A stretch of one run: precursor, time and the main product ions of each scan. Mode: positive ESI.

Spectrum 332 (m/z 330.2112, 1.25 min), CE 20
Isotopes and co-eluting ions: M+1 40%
Product m/z,RA
91.055,100

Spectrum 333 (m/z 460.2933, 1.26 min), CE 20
Product m/z,RA
89.060,79
151.097,47
361.332,52
363.312,100

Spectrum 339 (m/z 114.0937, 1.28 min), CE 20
Product m/z,RA
114.066,100

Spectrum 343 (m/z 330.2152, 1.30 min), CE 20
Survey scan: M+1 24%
Product m/z,RA
91.055,100

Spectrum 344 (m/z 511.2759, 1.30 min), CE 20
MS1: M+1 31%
Product m/z,RA
351.164,81
493.264,48
511.272,100

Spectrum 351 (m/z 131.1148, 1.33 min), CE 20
Product m/z,RA
86.097,100

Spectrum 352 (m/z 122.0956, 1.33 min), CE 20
Product m/z,RA
122.097,100

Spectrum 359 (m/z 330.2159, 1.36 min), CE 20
Product m/z,RA
91.055,100

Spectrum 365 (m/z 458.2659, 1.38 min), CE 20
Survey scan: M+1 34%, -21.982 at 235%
Product m/z,RA
155.012,100
287.236,75
441.240,67

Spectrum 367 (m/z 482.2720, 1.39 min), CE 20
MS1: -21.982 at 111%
Product m/z,RA
155.010,100

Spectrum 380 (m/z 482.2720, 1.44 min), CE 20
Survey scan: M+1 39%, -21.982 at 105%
Product m/z,RA
90.056,60
119.086,60
121.101,63
147.117,62
155.010,100
311.238,62
313.254,69

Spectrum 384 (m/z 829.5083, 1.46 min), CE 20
Product m/z,RA
155.011,17
393.240,100
394.243,23
410.267,79
411.272,15
417.243,12
418.243,8
419.258,40
420.258,10
421.273,51
422.271,9
434.266,24
436.282,55
437.289,13
438.300,56
439.301,17
811.496,9
813.505,18

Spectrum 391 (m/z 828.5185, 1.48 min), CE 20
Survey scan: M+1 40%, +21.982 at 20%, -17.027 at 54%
Product m/z,RA
155.011,22
393.241,100
394.245,19
410.266,96
411.272,20
417.239,16
419.256,39
420.262,11
421.273,54
422.276,14
434.265,35
435.270,11
436.284,54
437.287,11
438.298,46
439.301,13
811.485,12
813.514,15

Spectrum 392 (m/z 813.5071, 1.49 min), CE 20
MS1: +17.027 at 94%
Product m/z,RA
155.011,39
265.253,10
393.241,100
394.245,20
419.256,39
420.260,9
421.272,66
422.273,16
811.481,11
813.505,25

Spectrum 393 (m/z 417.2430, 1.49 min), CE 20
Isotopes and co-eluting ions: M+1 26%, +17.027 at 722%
Product m/z,RA
119.086,52
155.010,100
171.137,33

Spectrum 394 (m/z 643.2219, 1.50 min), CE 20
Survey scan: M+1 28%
Product m/z,RA
250.988,100
393.241,39

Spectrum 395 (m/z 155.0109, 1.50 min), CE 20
Product m/z,RA
98.985,100

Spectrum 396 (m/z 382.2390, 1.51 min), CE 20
Product m/z,RA
71.086,29
155.010,100
365.205,85

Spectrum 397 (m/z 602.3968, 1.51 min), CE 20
Product m/z,RA
602.408,100

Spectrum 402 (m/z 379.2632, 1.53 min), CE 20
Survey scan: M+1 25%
Product m/z,RA
71.086,28
98.985,26
155.011,92
365.208,100

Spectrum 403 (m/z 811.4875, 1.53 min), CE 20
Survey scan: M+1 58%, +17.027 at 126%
Product m/z,RA
155.010,42
263.236,11
265.252,10
393.243,100
394.243,19
410.270,10
417.240,11
419.257,33
420.258,13
421.272,60
422.279,13
811.483,15

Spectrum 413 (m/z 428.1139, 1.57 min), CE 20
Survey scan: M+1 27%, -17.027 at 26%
Product m/z,RA
119.087,7
206.048,100
207.051,8
223.075,47

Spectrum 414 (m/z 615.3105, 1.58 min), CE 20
Product m/z,RA
393.241,87
394.246,15
410.267,100
411.270,19

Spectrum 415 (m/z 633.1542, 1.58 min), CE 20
Product m/z,RA
206.048,62
207.052,6
223.075,100
224.077,11
225.072,6
411.090,11
428.115,13

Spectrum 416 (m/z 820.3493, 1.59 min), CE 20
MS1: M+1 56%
Product m/z,RA
223.074,18
393.244,14
408.251,7
410.268,100
411.274,19
615.311,10

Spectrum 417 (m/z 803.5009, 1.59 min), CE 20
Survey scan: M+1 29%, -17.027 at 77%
Product m/z,RA
393.242,100
394.247,32
410.267,82
411.271,27
785.470,14

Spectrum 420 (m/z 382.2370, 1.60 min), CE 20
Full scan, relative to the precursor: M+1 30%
Product m/z,RA
155.011,66
365.212,100

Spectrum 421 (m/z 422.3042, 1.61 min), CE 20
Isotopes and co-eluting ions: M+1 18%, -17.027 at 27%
Product m/z,RA
97.101,19
98.984,21
155.011,100
171.137,17

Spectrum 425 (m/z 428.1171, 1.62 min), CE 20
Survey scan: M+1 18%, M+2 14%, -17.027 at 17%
Product m/z,RA
206.048,100
207.052,8
208.044,6
223.075,56
224.078,6

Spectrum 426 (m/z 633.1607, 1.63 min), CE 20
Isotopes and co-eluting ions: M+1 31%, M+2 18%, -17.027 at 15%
Product m/z,RA
206.048,56
207.050,6
208.046,4
223.075,100
224.078,10
225.073,4
411.091,13
428.119,19

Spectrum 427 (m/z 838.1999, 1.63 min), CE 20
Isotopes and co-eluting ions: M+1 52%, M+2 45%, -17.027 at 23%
Product m/z,RA
206.048,17
223.075,100
224.079,9
225.073,4
411.092,22
412.095,3
428.117,89
429.119,14
430.112,9
616.131,4
633.158,16
634.164,5
635.153,3

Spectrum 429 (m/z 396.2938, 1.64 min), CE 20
Product m/z,RA
98.985,38
155.011,100
379.263,57

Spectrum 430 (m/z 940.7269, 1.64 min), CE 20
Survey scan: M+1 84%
Product m/z,RA
206.048,34
223.075,82
411.090,26
428.117,100
429.120,19
633.160,53
634.162,21
635.159,14

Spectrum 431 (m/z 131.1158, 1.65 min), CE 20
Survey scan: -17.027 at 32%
Product m/z,RA
86.097,100

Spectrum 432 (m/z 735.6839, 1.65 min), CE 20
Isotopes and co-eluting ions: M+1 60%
Product m/z,RA
206.051,54
223.075,100
428.115,68

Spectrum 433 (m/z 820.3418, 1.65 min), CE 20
Product m/z,RA
206.048,9
223.076,22
410.268,100
411.274,16

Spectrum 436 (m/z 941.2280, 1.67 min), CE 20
Product m/z,RA
206.046,22
223.075,80
411.089,25
428.117,100
429.121,19
430.113,13
633.159,48
634.157,23
838.194,13

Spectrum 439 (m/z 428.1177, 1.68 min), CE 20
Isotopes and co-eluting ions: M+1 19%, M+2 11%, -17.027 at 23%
Product m/z,RA
206.048,100
207.049,9
208.046,5
223.075,53
224.078,5
225.073,2

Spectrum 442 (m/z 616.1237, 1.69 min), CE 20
Product m/z,RA
393.240,96
410.268,100

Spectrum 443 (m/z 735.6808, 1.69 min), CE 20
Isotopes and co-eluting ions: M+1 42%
Product m/z,RA
206.051,64
223.074,100
428.121,54

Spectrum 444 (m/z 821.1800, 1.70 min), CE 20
Product m/z,RA
223.075,23
410.266,100
411.273,27

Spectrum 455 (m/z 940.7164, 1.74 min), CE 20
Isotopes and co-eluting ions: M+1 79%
Product m/z,RA
206.048,31
223.074,100
411.089,23
428.116,77
429.121,27
633.158,52

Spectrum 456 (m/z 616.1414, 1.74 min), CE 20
Product m/z,RA
223.075,85
410.267,100

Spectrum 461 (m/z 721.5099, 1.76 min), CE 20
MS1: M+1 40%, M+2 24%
Product m/z,RA
663.455,100
664.460,42
721.506,71

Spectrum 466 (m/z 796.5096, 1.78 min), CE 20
Product m/z,RA
698.559,100
699.562,59

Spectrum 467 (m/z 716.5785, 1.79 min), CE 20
Product m/z,RA
536.502,73
698.557,100

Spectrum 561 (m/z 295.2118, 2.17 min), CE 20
Product m/z,RA
67.055,56
71.086,38
81.071,62
87.045,35
89.060,82
93.070,64
95.086,47
99.081,49
101.061,100
103.075,90
109.102,52
115.076,39
147.101,40
151.112,36
157.050,43
171.139,44
179.142,74
277.217,60

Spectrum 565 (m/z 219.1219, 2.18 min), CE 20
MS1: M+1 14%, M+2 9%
Product m/z,RA
113.060,100

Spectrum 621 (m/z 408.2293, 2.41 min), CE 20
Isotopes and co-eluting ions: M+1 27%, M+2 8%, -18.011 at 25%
Product m/z,RA
69.070,10
87.045,4
115.040,12
125.097,7
171.101,13
189.111,10
201.111,17
229.143,13
243.160,9
257.175,100
258.177,18
275.185,6
291.149,18
371.207,17
372.211,4
389.217,9
390.222,4
408.227,7

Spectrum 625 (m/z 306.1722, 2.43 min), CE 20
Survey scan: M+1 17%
Product m/z,RA
81.070,28
95.086,29
109.066,35
113.060,43
207.091,100

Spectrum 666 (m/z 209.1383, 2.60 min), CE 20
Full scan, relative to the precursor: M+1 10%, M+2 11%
Product m/z,RA
89.060,100

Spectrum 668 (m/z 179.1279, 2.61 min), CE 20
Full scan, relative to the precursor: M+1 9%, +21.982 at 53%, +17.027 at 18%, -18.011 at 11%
Product m/z,RA
177.092,100

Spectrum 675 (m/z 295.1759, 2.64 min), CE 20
Product m/z,RA
89.060,64
101.060,72
103.039,100

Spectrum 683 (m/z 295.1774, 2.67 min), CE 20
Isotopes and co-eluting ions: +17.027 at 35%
Product m/z,RA
89.060,84
103.040,100

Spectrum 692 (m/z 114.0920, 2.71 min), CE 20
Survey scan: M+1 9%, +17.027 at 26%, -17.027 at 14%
Product m/z,RA
70.065,35
114.092,100

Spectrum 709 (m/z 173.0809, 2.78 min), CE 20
Product m/z,RA
109.101,100

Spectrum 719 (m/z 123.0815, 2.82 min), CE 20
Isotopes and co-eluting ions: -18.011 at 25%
Product m/z,RA
122.098,100

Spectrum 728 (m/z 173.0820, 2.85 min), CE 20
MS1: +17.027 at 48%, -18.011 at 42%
Product m/z,RA
67.055,100

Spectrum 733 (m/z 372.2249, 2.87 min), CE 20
Product m/z,RA
71.049,35
81.070,51
87.045,49
91.055,35
93.070,35
95.086,45
99.044,100
103.040,93
105.070,41
107.049,39
109.066,75
117.055,61
117.071,36
119.086,33
161.096,36
301.214,58
319.228,39
355.195,36

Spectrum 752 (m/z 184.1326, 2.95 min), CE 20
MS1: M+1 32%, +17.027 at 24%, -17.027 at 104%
Product m/z,RA
81.069,49
89.060,100
95.086,67
109.065,45
123.081,99

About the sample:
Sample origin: Homo sapiens
Mass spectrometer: Bruker Impact II QqTOF
Preparation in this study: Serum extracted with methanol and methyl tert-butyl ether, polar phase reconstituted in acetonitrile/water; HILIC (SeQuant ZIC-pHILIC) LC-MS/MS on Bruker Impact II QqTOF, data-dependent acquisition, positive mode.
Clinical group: compensated NAFLD-related cirrhosis
Material: serum
Method: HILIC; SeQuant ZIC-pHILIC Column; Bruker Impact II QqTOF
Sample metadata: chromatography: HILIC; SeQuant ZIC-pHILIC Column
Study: Cirrhosis-related metabolomics study
Accession: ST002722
